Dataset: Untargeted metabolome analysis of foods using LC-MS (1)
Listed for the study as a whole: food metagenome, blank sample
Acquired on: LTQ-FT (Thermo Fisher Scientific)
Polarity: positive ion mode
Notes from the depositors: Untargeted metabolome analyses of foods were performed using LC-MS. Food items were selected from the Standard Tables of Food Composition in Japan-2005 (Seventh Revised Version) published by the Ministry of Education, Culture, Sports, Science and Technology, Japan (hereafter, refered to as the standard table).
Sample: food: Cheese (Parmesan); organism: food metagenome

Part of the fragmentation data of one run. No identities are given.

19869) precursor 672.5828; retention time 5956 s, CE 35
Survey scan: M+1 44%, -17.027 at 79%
{"mzs": [655.2787, 654.3011, 567.6033, 566.5381, 398.1265, 397.3665, 637.3446, 399.2676, 539.6915, 384.7175], "intensities": [10000, 7974, 5566, 5088, 2966, 1985, 1891, 1320, 1240, 1125]}

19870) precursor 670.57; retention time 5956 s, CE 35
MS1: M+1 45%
{"mzs": [565.5404, 397.4288, 653.0025, 355.3827, 425.4307, 383.3691, 537.4827], "intensities": [10000, 4001, 3909, 1713, 1597, 1346, 1339]}

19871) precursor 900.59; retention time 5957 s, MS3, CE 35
{"mzs": [576.4541, 558.5453, 560.6794, 738.5557, 869.0368, 376.5815], "intensities": [10000, 3259, 3206, 1843, 820, 520]}

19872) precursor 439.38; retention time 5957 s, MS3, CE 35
{"mzs": [211.1088, 155.0104, 239.1142, 126.8910, 422.3242, 165.0541, 136.8223, 139.2175, 355.2454, 201.0643], "intensities": [10000, 6484, 3027, 2196, 1137, 916, 658, 633, 633, 602]}

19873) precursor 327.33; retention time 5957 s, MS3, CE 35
{"mzs": [155.0519, 98.8859, 137.1915, 94.8742, 323.8934], "intensities": [10000, 1677, 970, 740, 687]}

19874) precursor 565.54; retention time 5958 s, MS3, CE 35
{"mzs": [281.2236, 245.1241, 253.2433, 263.3562, 235.0735, 563.6460, 163.0504, 193.1406, 161.2537, 216.9323], "intensities": [10000, 9619, 8008, 6011, 5581, 3352, 3074, 1782, 1450, 1278]}

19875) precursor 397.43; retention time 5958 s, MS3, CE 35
{"mzs": [253.3351, 225.1703, 151.0495, 217.1968, 175.0291, 139.0239, 149.1597, 133.0857, 235.1441, 134.9014], "intensities": [10000, 5996, 3662, 3149, 2961, 2472, 2406, 2292, 2216, 805]}

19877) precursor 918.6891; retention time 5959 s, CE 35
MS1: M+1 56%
{"mzs": [900.6683, 576.6569, 738.5618, 594.4171], "intensities": [10000, 5420, 754, 411]}

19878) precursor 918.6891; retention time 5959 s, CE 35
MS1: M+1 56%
{"mzs": [900.6869, 901.6296, 577.5568, 667.4651, 576.4175, 538.3303, 739.5377, 664.8073, 822.8551, 595.2749], "intensities": [10000, 4600, 1891, 1671, 1653, 1305, 1068, 795, 779, 745]}

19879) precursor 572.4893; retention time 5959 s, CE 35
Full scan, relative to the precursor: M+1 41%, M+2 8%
{"mzs": [439.3989, 327.3714, 299.2766, 383.3976, 411.4676, 467.5240, 355.3611], "intensities": [10000, 4897, 3262, 2659, 2032, 668, 573]}

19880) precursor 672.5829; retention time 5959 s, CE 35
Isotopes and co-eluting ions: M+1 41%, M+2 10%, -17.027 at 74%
{"mzs": [566.5766, 655.1595, 567.6473, 654.0455, 398.4122, 397.4396, 399.3719, 623.3099, 565.5579, 492.5873], "intensities": [10000, 8447, 7383, 4543, 2710, 1920, 1881, 1505, 956, 781]}

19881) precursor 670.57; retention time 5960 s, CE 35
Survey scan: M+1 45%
{"mzs": [565.6325, 652.9971, 397.3960, 383.4594, 537.5727, 355.4136, 425.4819, 652.1735, 465.4988], "intensities": [10000, 4822, 3850, 2119, 1740, 1733, 1465, 485, 411]}
